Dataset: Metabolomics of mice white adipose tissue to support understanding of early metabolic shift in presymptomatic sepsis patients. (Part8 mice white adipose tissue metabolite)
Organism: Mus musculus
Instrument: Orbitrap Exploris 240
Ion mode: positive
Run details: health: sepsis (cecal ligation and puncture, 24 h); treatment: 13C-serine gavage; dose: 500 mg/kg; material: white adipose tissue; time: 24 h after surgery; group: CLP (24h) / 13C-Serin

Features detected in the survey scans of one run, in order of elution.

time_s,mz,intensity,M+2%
66,86.909,7.2e4,-
67,142.026,4.4e5,-
67,253.008,2.8e5,-
67,275.053,2.1e5,-
67,263.013,1.3e5,-
67,127.039,6.9e4,-
68,241.031,6.4e5,-
68,161.128,5.3e5,-
68,130.086,4.9e5,-
68,87.055,3.3e5,-
68,185.960,3.0e5,-
68,243.026,2.4e5,-
68,98.984,2.1e5,-
68,74.024,2.1e5,-
68,97.028,1.8e5,-
68,231.026,1.4e5,-
68,109.028,1.4e5,-
68,218.150,1.3e5,-
68,107.930,1.1e5,-
68,84.081,1.0e5,-
68,205.155,7.9e4,-
68,173.021,7.3e4,-
68,225.016,7.0e4,-
68,251.037,4.7e5,-
68,108.011,4.3e5,-
68,191.139,2.2e5,-
68,111.075,1.9e5,-
68,163.978,1.9e5,-
68,309.166,1.9e5,-
68,262.051,1.8e5,-
68,157.074,1.6e5,-
68,398.033,1.3e5,-
68,331.070,1.2e5,-
68,127.021,1.2e5,-
68,273.019,9.6e4,-
68,324.046,6.4e4,-
69,86.096,4.9e5,-
69,420.931,3.7e5,-
69,109.076,3.6e5,-
69,196.968,2.7e5,-
69,422.928,2.7e5,-
69,371.988,2.6e5,-
69,348.909,2.5e5,-
69,185.071,2.4e5,-
69,407.965,2.4e5,-
69,273.969,2.1e5,-
69,222.029,2.1e5,-
69,325.001,2.0e5,-
69,125.000,1.9e5,-
69,312.932,1.6e5,-
69,204.087,1.2e5,-
69,304.956,9.8e4,-
69,146.982,9.0e4,-
69,114.066,8.1e4,-
69,291.980,7.4e4,-
69,167.092,6.1e4,-
70,175.144,5.6e5,-
70,92.016,2.0e5,-
70,252.144,7.2e4,-
70,283.998,6.3e4,-
70,197.952,6.0e4,-
70,198.043,8.0e4,-
71,101.071,3.7e5,-
71,73.969,3.1e5,-
71,148.097,2.2e5,-
71,148.074,9.7e4,-
71,308.098,9.0e4,-
72,169.058,1.6e5,-
72,326.108,1.5e5,-
72,290.087,1.3e5,-
72,194.058,8.4e4,-
72,74.060,5.4e5,-
72,102.055,4.8e5,-
72,132.066,3.5e5,-
72,80.049,2.0e5,-
72,102.091,1.9e5,-
72,257.247,1.5e5,-
72,106.086,9.8e4,-
72,263.074,6.1e4,-
73,116.071,3.3e5,-
73,88.076,2.6e5,-
73,76.076,2.4e5,-
73,296.066,2.3e5,-
73,176.116,1.8e5,-
73,158.092,1.5e5,-
73,348.006,1.5e5,-
73,358.035,1.1e5,-
73,172.992,9.8e4,-
73,130.098,7.2e4,-
73,90.971,7.1e4,-
73,163.060,6.7e4,-
74,283.110,6.3e5,-
74,140.143,4.3e5,-
74,106.086,3.6e5,-
74,198.097,3.1e5,-
74,135.081,2.5e5,-
74,180.087,2.1e5,-
74,149.064,2.0e5,-
74,198.124,1.7e5,-
74,247.985,1.6e5,-
74,119.959,1.5e5,-
74,192.123,1.1e5,-
74,219.027,1.1e5,-
74,145.050,8.6e4,-
74,107.086,8.4e4,-
74,124.087,8.3e4,-
74,383.116,8.1e4,-
74,113.107,8.1e4,-
74,152.086,8.1e4,-
74,229.049,6.5e4,-
74,104.071,5.7e5,-
74,86.060,2.6e5,20
74,103.087,6.7e4,-
75,83.022,2.9e5,-
75,121.072,1.5e5,-
76,210.968,3.9e5,-
76,220.997,1.6e5,-
76,160.097,1.5e5,-
76,160.964,1.4e5,-
76,193.002,1.3e5,-
76,174.991,1.3e5,-
76,212.965,1.3e5,-
76,178.975,6.1e4,-
76,90.091,4.6e5,-
76,73.969,3.2e5,-
76,148.114,2.4e5,-
76,227.114,1.5e5,-
76,175.988,7.0e4,-
77,221.186,3.2e5,-
77,105.104,3.0e5,-
77,140.068,1.3e5,-
77,565.863,9.4e4,-
77,121.954,8.1e4,-
77,322.879,6.1e4,-
78,150.112,5.1e5,-
78,235.165,3.0e5,-
78,505.830,1.4e5,25
78,114.066,7.2e4,-
78,156.042,7.0e4,-
78,310.113,7.0e4,-
78,176.103,2.0e5,-
78,159.076,1.8e5,-
78,75.969,6.5e4,-
78,134.118,6.0e4,-
79,241.130,6.8e5,-
79,146.081,1.1e5,-
79,233.063,6.7e4,-
80,164.128,4.7e5,-
80,168.087,3.4e5,-
80,132.102,2.8e5,-
80,118.061,2.0e5,-
80,462.825,6.6e4,-
80,204.087,4.3e5,-
80,80.049,2.3e5,-
80,186.076,1.9e5,-
80,150.076,1.5e5,-
80,133.050,1.3e5,-
80,264.873,1.2e5,-
80,263.889,1.1e5,-
80,138.055,9.3e4,-
80,168.066,7.9e4,-
80,126.055,7.6e4,-
81,113.000,2.3e5,-
81,187.037,2.2e5,-
81,244.079,1.9e5,-
82,193.088,3.8e5,-
82,130.086,2.5e5,-
82,239.021,4.6e5,-
82,104.071,2.6e5,-
82,292.904,2.3e5,-
82,118.943,1.7e5,-
83,119.959,1.9e5,-
84,85.028,5.6e5,-
84,203.086,4.1e5,-
84,73.969,3.8e5,-
84,68.130,2.8e5,-
84,66.116,2.0e5,-
84,66.115,1.6e5,-
84,68.129,1.6e5,-
84,159.945,1.5e5,-
84,140.070,1.4e5,-
84,72.937,1.1e5,-
84,102.091,6.0e5,-
84,88.076,4.1e5,-
84,163.109,3.1e5,-
84,115.963,1.5e5,-
84,310.915,1.1e5,-
84,118.959,7.2e4,-
85,188.176,3.4e5,-
86,138.054,6.7e4,-
87,182.102,1.4e5,-
87,158.962,8.0e4,-
88,360.150,1.7e5,-
88,365.106,7.6e4,-
88,260.053,7.3e4,-
88,186.076,5.0e5,-
88,244.079,3.3e5,-
88,162.076,2.6e5,-
88,222.097,2.4e5,-
88,144.065,2.1e5,-
